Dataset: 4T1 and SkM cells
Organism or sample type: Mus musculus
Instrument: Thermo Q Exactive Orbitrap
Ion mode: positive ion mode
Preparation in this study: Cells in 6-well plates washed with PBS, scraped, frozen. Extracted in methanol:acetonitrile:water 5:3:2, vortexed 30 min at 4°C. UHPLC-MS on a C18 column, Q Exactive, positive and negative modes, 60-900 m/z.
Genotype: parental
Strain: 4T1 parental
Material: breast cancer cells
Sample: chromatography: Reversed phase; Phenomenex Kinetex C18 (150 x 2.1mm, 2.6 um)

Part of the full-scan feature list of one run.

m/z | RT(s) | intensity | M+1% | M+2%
135.003 | 37 | 6.1e5 | - | -
576.844 | 37 | 5.0e5 | - | -
340.932 | 37 | 4.8e5 | - | -
288.922 | 37 | 4.6e5 | - | -
362.926 | 37 | 1.3e7 | 6 | 2
430.913 | 37 | 1.1e7 | 7 | 3
294.939 | 37 | 8.5e6 | 5 | 2
498.901 | 37 | 6.4e6 | 8 | 3
566.888 | 37 | 6.2e6 | 10 | 3
634.876 | 37 | 5.4e6 | 9 | 3
702.863 | 37 | 4.9e6 | 12 | -
770.851 | 37 | 3.2e6 | 11 | -
838.838 | 37 | 2.4e6 | - | -
668.870 | 37 | 1.7e6 | - | -
600.882 | 37 | 1.4e6 | - | -
906.826 | 37 | 1.3e6 | - | -
736.857 | 37 | 1.2e6 | - | -
378.900 | 37 | 8.7e5 | - | -
446.887 | 37 | 7.0e5 | - | -
226.951 | 38 | 5.2e7 | 3 | 1
90.977 | 38 | 4.4e7 | 1 | -
158.964 | 38 | 1.8e7 | - | -
242.925 | 38 | 2.6e6 | 4 | 7
310.912 | 38 | 6.5e5 | - | -
106.950 | 38 | 5.8e5 | - | -
174.938 | 38 | 4.6e5 | - | -
514.875 | 38 | 4.5e5 | - | -
164.930 | 38 | 3.5e7 | - | -
232.917 | 38 | 1.1e7 | - | -
300.905 | 38 | 1.0e7 | - | -
368.892 | 38 | 5.4e6 | - | -
436.879 | 38 | 4.8e6 | - | -
322.887 | 38 | 3.6e6 | - | -
504.867 | 38 | 3.4e6 | - | -
262.907 | 38 | 3.1e6 | - | -
254.899 | 38 | 3.0e6 | - | -
352.876 | 38 | 3.0e6 | - | -
284.889 | 38 | 2.7e6 | - | -
278.923 | 38 | 2.3e6 | - | -
572.854 | 38 | 2.0e6 | - | -
